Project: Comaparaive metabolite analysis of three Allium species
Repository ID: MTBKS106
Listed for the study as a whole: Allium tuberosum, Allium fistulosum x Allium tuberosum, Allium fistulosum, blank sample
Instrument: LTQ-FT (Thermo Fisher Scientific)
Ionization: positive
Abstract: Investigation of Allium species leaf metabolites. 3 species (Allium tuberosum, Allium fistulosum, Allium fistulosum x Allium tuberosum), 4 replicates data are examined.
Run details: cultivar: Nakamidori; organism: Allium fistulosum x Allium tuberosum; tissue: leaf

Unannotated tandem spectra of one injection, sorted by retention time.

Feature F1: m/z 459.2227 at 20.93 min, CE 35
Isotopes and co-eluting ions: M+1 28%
Mass,Relative (%)
443.0137,2
441.1888,7
440.3007,4
423.4074,2
422.8062,3
417.8988,3
413.2719,3
403.1906,2
343.2396,2
339.1893,2
306.1174,4
248.9647,6
231.0627,31
212.9196,3
211.1966,100
193.1868,51
165.1089,4
145.0502,2
137.1613,2

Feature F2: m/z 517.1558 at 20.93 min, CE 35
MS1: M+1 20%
Mass,Relative (%)
502.9980,9
501.9957,22
501.2321,16
500.3611,4
499.1160,29
498.2877,9
487.2683,3
475.8669,9
473.9387,3
473.0876,14
471.8130,5
470.8946,41
452.8042,9
436.0140,3
434.8922,6
420.7943,4
419.7469,100
418.1878,3
412.9299,4
411.2078,4
405.2972,3
388.1110,3
382.9462,2
373.1947,2
369.0936,7
353.0264,12
351.3383,5
336.9507,4
323.0431,5
311.2329,3
307.1962,2
306.2651,3
294.9898,5
279.1398,3
269.1335,4
207.2166,6

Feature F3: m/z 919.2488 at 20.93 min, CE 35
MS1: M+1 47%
Mass,Relative (%)
906.6799,64
902.9263,33
900.9891,100
897.4964,21
896.3461,34
888.1568,93
880.4590,50
877.0237,54
870.6051,70
869.9418,22
852.4242,63
832.4680,21
810.6207,23
800.0567,24
785.0677,39
779.0438,35
775.5624,29
757.2755,22
747.3536,51
742.1914,35
732.1025,40
717.2878,53
710.8245,77
706.2947,41
704.6011,20
665.4967,28
617.5229,30
578.4084,69
558.3121,34
547.5258,19
514.3536,22
503.6511,31
494.3083,22
487.0343,57
455.3111,19
433.4945,19

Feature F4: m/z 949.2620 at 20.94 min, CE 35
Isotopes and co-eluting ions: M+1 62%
Mass,Relative (%)
934.8525,19
931.4872,37
930.6423,36
924.9719,13
923.8096,17
904.8050,37
899.7350,12
895.8373,55
894.6266,38
885.1436,43
875.7906,12
874.8355,13
850.6735,9
843.2518,27
840.4998,14
839.4418,19
831.5076,16
814.2872,67
786.4098,100
771.4841,15
769.3041,11
753.9050,21
721.1475,20
669.0399,10
667.4009,24
649.9906,14
644.4288,44
641.0744,9
636.8651,11
630.2919,44
629.2090,25
624.6151,23
551.0435,9
501.0787,25
487.0594,16
339.0363,28

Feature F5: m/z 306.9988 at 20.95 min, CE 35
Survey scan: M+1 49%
Mass,Relative (%)
297.9158,6
292.0191,6
291.2241,6
289.2303,37
288.3369,21
283.7867,7
280.0798,13
279.1326,16
278.1129,5
277.1708,6
275.6938,14
273.9710,5
269.2891,10
265.9825,100
265.2773,18
262.9726,15
261.9812,5
261.0006,23
260.1310,10
248.9847,27
247.1096,6
246.1349,4
244.9836,6
244.0016,9
242.7690,20
240.9871,5
236.7373,5
217.0392,8
214.9475,4
212.8952,5
207.2388,5
205.0380,4
204.0326,6
193.2430,7
147.1876,5
130.1218,8

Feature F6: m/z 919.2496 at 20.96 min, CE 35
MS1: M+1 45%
Mass,Relative (%)
901.1291,28
882.3719,19
878.9046,29
874.8453,42
870.2292,19
864.7073,33
859.2538,49
854.2076,25
838.2095,59
829.0165,21
821.1893,24
787.1107,36
778.0734,18
771.5742,100
747.2867,35
740.0158,69
727.0765,29
717.0567,18
714.7316,24
706.6694,31
692.4561,28
683.2532,26
680.2653,23
653.0815,15
634.3607,37
627.3414,44
610.3315,19
602.6032,37
580.5735,51
559.4182,20
531.0469,17
521.2822,25
520.1896,14
425.1854,16
385.0699,32
287.2281,68

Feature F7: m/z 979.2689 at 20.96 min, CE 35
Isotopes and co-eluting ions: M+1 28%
Mass,Relative (%)
962.8233,51
962.1304,41
961.1243,68
959.6769,26
950.5264,53
943.3562,11
941.1876,78
926.4057,24
919.3614,30
888.5425,23
885.8542,28
857.4598,14
851.9027,15
834.0615,35
825.2120,24
824.5356,25
816.8415,40
811.4127,28
781.7007,34
774.4504,11
768.9830,40
698.1267,35
687.6740,14
610.9503,32
554.1286,100
519.3600,24
511.7958,37
506.1659,14
503.1419,19
493.9726,21
493.0959,35
491.5043,15
485.0798,23
437.0544,17
329.2365,35
287.2158,16

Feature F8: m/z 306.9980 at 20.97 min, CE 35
Mass,Relative (%)
298.6805,6
297.9928,15
296.8300,3
292.1883,13
291.0976,6
289.2054,50
288.2190,4
279.9788,21
278.6952,20
277.2800,4
275.1586,7
266.0067,100
264.9775,10
262.8610,13
262.1225,5
261.1586,17
259.2176,3
248.8967,8
246.9816,8
245.2327,4
244.1322,18
242.9768,4
242.2953,4
241.0895,3
234.7354,5
233.9994,4
233.0503,5
221.1133,4
218.9780,3
217.0471,6
215.1017,3
207.1038,4
204.2231,5
189.2097,4
163.0908,5
130.0304,6

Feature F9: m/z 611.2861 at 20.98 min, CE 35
Mass,Relative (%)
593.2775,4
579.2693,11
578.3270,26
577.7083,7
561.0560,3
450.3017,24
449.2471,100
448.2070,42
438.3185,3
437.1595,15
436.2131,8
435.1688,3
399.2458,21
398.2951,96
397.3327,43
381.3395,3
370.1664,2
369.1734,9
368.1799,6
367.2778,4
366.2363,14
365.2734,7
337.2523,2
237.1427,3
236.1048,7
196.0237,6
195.0740,14
174.1435,2

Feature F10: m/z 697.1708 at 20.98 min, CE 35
Mass,Relative (%)
679.0916,23
678.0336,9
661.1370,4
655.2900,3
653.2455,8
652.3690,3
647.9382,4
635.2205,3
628.2574,5
626.8172,6
616.4440,11
608.0900,4
607.2613,4
597.9825,5
589.4529,5
583.9184,9
577.2693,7
573.1309,4
563.1221,6
559.2430,8
558.4048,58
554.9270,7
535.1786,16
534.5333,4
533.0568,4
503.2899,3
491.3088,8
449.0704,100
431.3563,5
372.0753,3
370.8304,4
363.2754,5
329.1158,4
310.1555,4
308.8410,3
287.1655,83

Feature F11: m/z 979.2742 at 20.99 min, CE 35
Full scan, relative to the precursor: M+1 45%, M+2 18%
Mass,Relative (%)
962.1539,56
961.3961,63
960.0242,95
957.4184,45
943.3438,44
942.4499,39
925.2393,28
891.1430,70
890.0018,66
858.9717,71
849.3105,19
819.3927,29
817.4207,57
816.1489,62
802.5421,21
788.2670,28
767.5969,53
731.9416,19
728.3998,42
720.2245,29
696.5778,46
687.9040,21
654.9497,53
626.2786,20
618.8049,27
608.2726,37
607.3231,37
593.4431,26
580.9694,27
571.0402,33
560.8009,100
546.9993,29
512.9947,21
501.2340,28
473.2475,22
328.9982,54

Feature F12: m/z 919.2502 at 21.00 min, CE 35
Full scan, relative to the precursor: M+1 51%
Mass,Relative (%)
901.3836,40
899.7253,37
878.3566,67
872.5230,26
860.4553,100
859.8500,71
856.7979,59
855.4954,21
854.5349,33
825.4084,65
822.9095,25
813.8653,29
810.7488,71
795.4706,20
782.1533,57
772.0660,34
758.2567,36
757.1028,66
755.3098,21
742.5955,28
741.2565,23
739.5140,76
729.5782,27
708.3011,31
675.8843,23
673.6206,49
668.7521,34
643.7186,27
640.2374,29
600.8708,30
591.2026,35
576.7604,42
520.9438,27
494.4292,34
382.9420,20
339.2174,25

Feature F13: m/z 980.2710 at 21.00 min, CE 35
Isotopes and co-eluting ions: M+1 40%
Mass,Relative (%)
963.0198,49
962.2662,55
960.8472,19
958.5248,70
954.1348,100
949.7515,50
944.6697,20
925.5530,15
918.0892,24
917.0795,12
915.3166,55
886.4643,21
881.9667,14
859.0080,31
838.6089,41
817.8824,42
815.2106,12
803.3345,16
799.1086,28
786.6136,36
726.7079,39
682.4648,13
659.8993,29
656.9029,17
656.1362,19
644.2324,58
635.9711,19
594.2615,27
591.8888,12
578.2786,34
557.1927,25
551.2728,40
526.8474,33
478.7432,64
421.4991,73
357.2037,14

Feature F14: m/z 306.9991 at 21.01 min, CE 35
Mass,Relative (%)
298.6921,21
290.0211,3
289.1154,35
288.2023,9
286.0926,6
283.2576,11
280.9769,7
279.9083,31
278.9691,26
278.1198,6
277.3408,6
275.7654,23
270.2030,7
266.0059,100
263.8251,10
263.0979,10
262.2182,12
260.9448,22
259.9362,5
251.0591,7
250.2880,3
245.2551,9
244.0621,12
235.2165,9
233.2224,12
228.2719,5
223.0882,21
216.9356,7
202.0865,3
201.0909,5
191.1469,5
165.1094,4
162.0371,5
132.0397,3
130.1222,20
112.9960,3

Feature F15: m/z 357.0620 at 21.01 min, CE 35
Mass,Relative (%)
340.9559,15
339.0297,100
325.0379,10

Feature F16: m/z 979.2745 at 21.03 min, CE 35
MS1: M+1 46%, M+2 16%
Mass,Relative (%)
960.9551,82
951.1367,18
935.7403,18
930.6985,18
928.9683,56
928.0120,57
917.1252,18
897.5801,31
896.9783,38
891.1255,69
888.3111,100
879.7066,18
873.3275,15
838.2853,22
832.6268,15
820.9540,47
816.9669,53
799.2376,29
785.0096,16
774.2080,89
770.2949,30
712.3422,30
651.9246,25
642.5549,20
636.1761,34
625.1479,41
619.1104,17
599.8796,18
592.9106,55
491.1721,22
462.4320,25
383.2747,17
369.8279,15
351.1282,34
337.1216,22
297.2462,32

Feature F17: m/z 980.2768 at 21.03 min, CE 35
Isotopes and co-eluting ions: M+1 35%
Mass,Relative (%)
965.1043,17
961.3599,19
957.8882,18
932.7769,26
925.2427,44
922.0002,17
918.4340,29
915.7086,15
898.7767,100
896.1051,53
890.3913,20
872.2855,28
869.8194,30
867.8633,15
850.2668,18
838.5004,53
825.6541,21
821.3120,51
818.4242,51
817.1022,15
814.9095,18
799.8892,22
768.5706,17
757.2189,22
752.6288,29
748.0810,24
655.3627,16
644.4907,13
625.1691,13
613.2205,13
610.7456,15
594.6151,19
551.2220,27
525.3664,17
463.8880,15
457.3521,17

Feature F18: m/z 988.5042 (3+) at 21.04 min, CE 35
Mass,Relative (%)
1856.8474,7
1855.7878,24
1628.7045,6
1501.7076,5
1500.6071,33
1401.5050,7
1397.3405,4
1396.1613,56
1395.5146,64
1387.3156,7
1386.4025,4
1345.5046,11
1344.5317,21
1234.1322,5
1170.2369,8
1161.5469,4
1108.4247,8
1107.4126,38
1105.4719,11
1101.5442,9
1070.0876,22
1061.6077,4
957.4890,4
931.0513,17
929.8348,6
928.5551,100
919.9965,5
859.5643,4
824.4530,26
809.9895,31
753.4348,10
731.7744,15
624.3982,11
612.4081,5
554.4465,24
496.3822,8

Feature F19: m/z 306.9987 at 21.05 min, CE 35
Mass,Relative (%)
289.0823,11
288.2125,4
284.1396,3
283.1973,4
280.0928,4
279.1023,4
265.8862,100
263.8060,3
261.0652,6
260.0272,4
243.7946,3
237.1772,2
223.0467,4
202.1589,3
130.0611,6

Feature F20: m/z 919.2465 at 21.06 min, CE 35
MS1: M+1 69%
Mass,Relative (%)
904.6722,30
903.8640,25
901.4847,12
900.7164,27
899.4492,19
887.7158,35
885.6645,14
877.5515,18
875.6269,33
860.4677,100
851.5497,11
778.9682,14
771.3040,17
760.8856,18
757.3279,50
756.6536,74
749.5242,38
742.1848,16
739.9710,22
725.3137,27
702.3470,16
685.2437,11
635.2140,8
611.2089,26
598.0022,32
595.3066,16
576.6613,17
569.3974,10
533.3109,13
511.1758,24
499.0134,10
472.8809,24
448.7176,22
416.7925,9
343.2118,11
308.9342,9

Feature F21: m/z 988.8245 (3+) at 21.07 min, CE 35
Mass,Relative (%)
1856.8004,10
1855.8678,20
1628.6770,4
1501.5482,8
1500.6316,16
1401.5746,4
1396.8352,3
1395.9178,100
1345.6052,6
1344.5228,18
1234.2572,5
1170.5759,6
1169.8378,4
1108.5889,6
1107.5103,32
1105.7522,9
1101.4852,7
1096.7559,3
1070.2063,20
1061.9878,4
1061.2390,3
931.5024,3
930.7690,9
929.7555,3
928.6394,74
919.5848,4
825.3328,4
824.3274,17
810.0959,12
753.3894,5
731.9353,8
667.8503,4
624.2738,9
610.8851,3
554.5219,20
496.4056,5

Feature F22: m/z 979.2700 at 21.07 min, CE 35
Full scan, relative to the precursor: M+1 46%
Mass,Relative (%)
961.2241,87
951.9285,25
948.7862,28
942.5974,64
935.6431,48
897.8156,88
890.8830,45
886.0370,31
874.5043,33
873.1618,27
859.3295,22
855.4656,81
846.4258,42
843.5342,36
830.3565,65
824.6970,58
817.1490,100
815.4230,31
800.8472,69
797.6672,31
788.0439,47
767.3800,29
759.1854,21
748.7363,29
738.7654,50
734.6036,31
718.8257,91
703.3182,94
680.4703,36
670.5349,54
665.6952,47
648.0293,33
609.3129,25
608.5632,29
590.6762,23
530.7760,25

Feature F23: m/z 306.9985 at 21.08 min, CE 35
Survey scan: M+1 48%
Mass,Relative (%)
298.3379,4
289.1618,8
288.2184,6
280.0295,3
276.1150,3
265.8588,100
262.9839,3
260.9935,7
242.8103,3
224.2399,3
130.0923,4

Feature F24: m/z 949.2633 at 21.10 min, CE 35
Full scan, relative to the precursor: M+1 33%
Mass,Relative (%)
931.0145,29
919.3126,37
905.9316,10
898.6839,34
879.3163,12
878.0727,11
876.2191,41
867.2611,20
858.9830,35
838.0482,22
836.6681,12
829.2214,17
801.2358,14
787.3558,100
786.7402,36
785.9996,22
780.5381,10
769.3130,10
768.5094,12
758.3428,7
744.8337,8
700.9088,8
698.1205,8
653.0610,26
635.1240,8
624.2197,14
597.9276,17
564.2129,9
534.2239,27
501.2404,8
494.2355,20
470.2375,9
462.3398,7
425.1005,13
381.7457,16
311.1301,6

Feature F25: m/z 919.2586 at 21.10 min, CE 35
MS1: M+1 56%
Mass,Relative (%)
901.8857,8
900.8304,19
879.4899,10
877.3184,5
860.5071,17
855.8550,5
854.9531,6
830.3247,9
823.0712,6
814.4714,6
780.6578,5
772.6768,6
756.9924,100
747.8022,5
741.4089,6
739.2573,11
736.2676,4
727.4319,15
683.0395,16
676.1799,6
672.5778,19
668.0933,6
613.2723,8
611.3818,7
590.5914,10
573.4393,6
570.8063,8
536.2171,5
520.4696,7
493.2369,7
490.9529,10
461.2696,9
449.1191,25
430.8210,7
383.3956,7
287.1763,17

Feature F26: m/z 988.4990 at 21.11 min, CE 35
Mass,Relative (%)
972.5334,5
969.9113,11
957.4727,5
951.9429,4
935.4274,9
931.6604,4
931.0067,11
929.0892,41
928.3981,100
919.7760,5
903.2162,11
893.6967,12
882.6761,6
871.6753,6
859.4431,10
840.7310,9
839.8257,6
826.6345,5
824.1907,25
822.5833,5
809.9033,30
750.6840,5
740.7056,5
732.0482,22
725.5237,5
709.8043,6
624.3353,14
610.9249,6
560.9698,5
554.2639,39
512.4595,6
496.2018,8
468.2876,4
438.4985,4
382.1566,5
343.7033,6

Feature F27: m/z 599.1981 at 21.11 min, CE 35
Mass,Relative (%)
580.9697,90
569.0152,2
563.0546,100
553.4120,3
545.0603,18
526.9656,9
518.3632,3
514.9830,6
509.3622,3
485.0569,5
478.8076,8
466.9860,2
461.0394,25
437.3504,2
419.2446,3

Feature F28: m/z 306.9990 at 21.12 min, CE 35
Mass,Relative (%)
298.8069,7
298.0021,14
296.9282,7
292.9450,12
292.1718,12
290.9821,12
290.1676,10
289.2319,76
288.3346,89
286.7889,16
282.8674,16
281.1386,12
276.8822,6
274.9265,9
271.2547,13
266.0602,100
262.9611,61
262.1881,12
261.2886,7
247.2546,21
244.1076,37
243.1504,10
241.1996,16
235.0362,11
233.0947,7
230.7699,8
225.0606,15
222.8919,26
218.1187,8
216.1475,8
206.9989,22
203.9807,7
202.1180,18
174.9909,8
134.9576,9
130.1268,16

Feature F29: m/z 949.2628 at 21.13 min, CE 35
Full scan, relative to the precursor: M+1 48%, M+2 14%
Mass,Relative (%)
931.1559,9
930.3474,18
913.1701,14
912.1671,11
901.3416,16
898.8550,24
889.7525,10
882.9131,24
868.0416,12
859.4181,10
847.9161,8
838.0979,31
829.2297,12
793.2681,11
787.0134,100
773.7203,14
768.7817,13
763.1836,11
748.7382,12
735.9407,8
678.3361,8
662.8936,13
627.8028,13
625.2208,28
624.3815,31
611.1946,14
606.1677,12
593.2994,15
532.9609,8
483.5262,8
449.4144,13
448.7877,9
339.0527,31
325.1480,12
308.9716,8
287.2032,12

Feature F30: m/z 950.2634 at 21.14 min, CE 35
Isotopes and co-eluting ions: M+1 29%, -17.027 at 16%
Mass,Relative (%)
935.1643,11
932.2281,12
925.6715,27
920.6132,14
905.4485,14
899.6390,47
897.0487,51
889.1588,19
877.4270,11
859.6382,24
848.7371,14
841.7772,32
834.3106,8
821.6053,10
815.9443,17
788.2772,28
787.5527,100
784.1521,9
764.3764,26
755.2944,9
740.4245,45
710.2902,18
709.3993,21
650.2154,24
638.2188,8
626.1530,16
623.0765,13
607.2745,17
603.4916,11
575.2469,13
572.4113,10
540.7103,23
450.2233,11
380.3810,10
374.2192,10
368.4280,8

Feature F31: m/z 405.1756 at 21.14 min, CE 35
Mass,Relative (%)
396.2262,6
390.0672,5
387.2486,7
381.8752,7
377.0959,2
372.3982,3
304.9873,2
302.8608,3
291.1366,3
283.3383,3
243.1817,100
225.1392,4

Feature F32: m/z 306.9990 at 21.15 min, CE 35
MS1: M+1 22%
Mass,Relative (%)
292.8017,7
292.0024,10
290.8885,13
290.1699,7
289.2059,93
288.1703,48
283.6989,7
281.0717,20
280.0652,53
278.9433,56
278.1101,18
277.0806,16
274.7124,13
270.3264,7
266.1021,100
265.0868,9
264.0648,7
262.9114,38
261.1534,29
260.1996,36
259.1990,8
251.0358,25
247.1222,24
246.2635,13
225.2280,9
223.0692,10
217.2222,16
211.2263,9
204.8222,11
194.9728,13
189.0298,6
180.2152,6
175.1475,19
173.1682,7
163.0534,11
130.0887,22

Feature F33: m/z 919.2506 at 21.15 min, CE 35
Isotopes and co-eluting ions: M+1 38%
Mass,Relative (%)
904.1647,12
901.1814,11
876.5717,22
870.4222,19
864.8807,9
861.5692,14
858.0080,21
841.1118,16
836.0359,22
829.8860,9
824.9909,19
822.1005,14
810.6797,24
786.6772,11
762.4783,26
757.0806,100
756.1852,16
738.8644,16
731.6337,16
731.0170,10
717.3090,11
685.5866,13
682.1832,17
659.4531,11
645.1755,20
624.2228,13
594.9495,16
576.6562,20
563.1510,18
453.1669,10
433.8028,25
433.1691,11
418.6940,12
415.1851,20
377.4351,14
321.3941,10

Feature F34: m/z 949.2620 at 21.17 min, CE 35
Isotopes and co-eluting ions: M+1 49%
Mass,Relative (%)
931.6085,5
930.4489,9
929.2089,8
926.7756,6
913.6804,8
895.2100,9
885.4709,14
859.4680,9
824.3708,7
808.4755,16
787.0257,100
785.4276,25
771.9324,14
770.3126,5
769.0076,5
767.3854,12
757.6507,7
751.3957,12
727.0012,8
722.3141,7
701.3130,4
699.2586,11
660.3185,7
625.1098,32
624.4193,16
611.0524,6
587.2811,7
547.1409,12
533.2059,4
491.2931,32
481.9661,11
473.2231,12
459.4033,10
449.1448,8
329.2874,19
287.2248,14

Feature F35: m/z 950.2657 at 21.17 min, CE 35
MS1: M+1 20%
Mass,Relative (%)
932.7662,24
932.0132,17
931.2635,44
925.8732,100
919.1066,33
903.3851,25
896.4011,25
885.8712,60
877.4100,53
876.3422,36
871.8486,64
852.1553,18
829.1044,29
813.0510,20
799.8458,30
788.4036,66
787.4603,20
786.7100,32
773.1675,19
712.6819,17
690.5605,17
668.2203,29
666.9274,49
650.1972,20
635.5486,18
624.8361,18
612.2841,19
598.3078,18
540.1711,25
493.3279,18
488.7073,19
482.0007,21
479.1583,17
402.0230,21
341.8306,36
302.1793,19

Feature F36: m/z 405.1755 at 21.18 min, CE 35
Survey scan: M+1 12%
Mass,Relative (%)
387.0237,3
376.8213,2
364.0074,4
363.0795,2
330.9637,4
290.9925,5
243.1429,100
225.2177,4

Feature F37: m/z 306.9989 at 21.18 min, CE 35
Mass,Relative (%)
303.2358,5
297.1858,6
293.2277,8
291.9611,3
291.0234,10
289.9585,9
289.0738,54
287.9701,20
280.0375,21
278.9665,21
278.1038,4
276.2190,5
274.1989,3
271.2742,6
270.0917,4
265.8930,100
262.9630,21
261.9570,4
261.1240,7
249.1545,11
245.0687,4
244.2624,14
242.8811,6
239.8524,4
235.0518,6
233.0453,3
230.9915,3
225.1705,16
223.0452,4
219.0518,5
203.2377,4
191.2282,3
172.0330,4
147.1579,5
130.1404,12
121.1099,3

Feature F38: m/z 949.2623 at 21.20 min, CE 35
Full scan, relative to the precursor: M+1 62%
Mass,Relative (%)
931.4694,11
930.5558,40
922.6436,30
919.2866,34
914.4188,16
912.4086,26
899.7028,19
873.5275,14
868.1198,35
866.4282,20
860.7795,11
856.4691,50
824.3522,11
807.6265,17
787.7443,26
787.1272,100
786.0779,38
771.3340,19
769.3521,15
759.0471,25
741.0734,12
688.3383,21
650.1280,52
625.2846,76
624.5291,17
623.6000,8
607.2557,13
578.4325,9
496.8149,40
462.4366,11
460.1010,24
454.0411,12
449.3732,17
413.0472,10
339.3095,22
338.1028,13

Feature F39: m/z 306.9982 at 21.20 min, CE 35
Mass,Relative (%)
301.1880,4
298.9486,17
298.1537,10
297.0594,8
291.9714,14
291.0403,22
289.1907,47
288.3239,32
286.1191,4
285.2241,10
281.0540,4
280.1750,26
279.0207,25
275.2856,4
271.9544,7
270.9716,4
270.1697,4
266.0764,100
263.9442,7
262.7771,21
261.7819,9
259.2319,6
251.0760,9
248.9442,7
247.1395,19
244.1195,9
243.0443,7
242.2972,11
241.2122,5
238.2802,4
223.2849,11
217.0306,5
202.2071,8
183.1955,4
173.0860,5
130.0000,25

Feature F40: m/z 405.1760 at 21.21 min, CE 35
Mass,Relative (%)
396.8273,10
395.9243,6
389.9919,23
388.9172,13
387.1970,19
386.1489,8
384.7589,14
382.2264,10
377.9250,14
376.7782,42
373.3520,5
364.2430,6
362.4475,4
361.8297,6
361.0879,6
359.0124,7
353.3180,11
347.2249,5
343.1428,7
340.7360,23
333.2056,8
330.9568,70
320.7628,6
318.9595,12
305.1452,8
301.7305,14
292.0511,10
291.0500,100
277.0003,7
253.2217,4
251.2339,10
248.2664,5
243.1898,95
232.9413,8
177.0242,26
159.1656,12
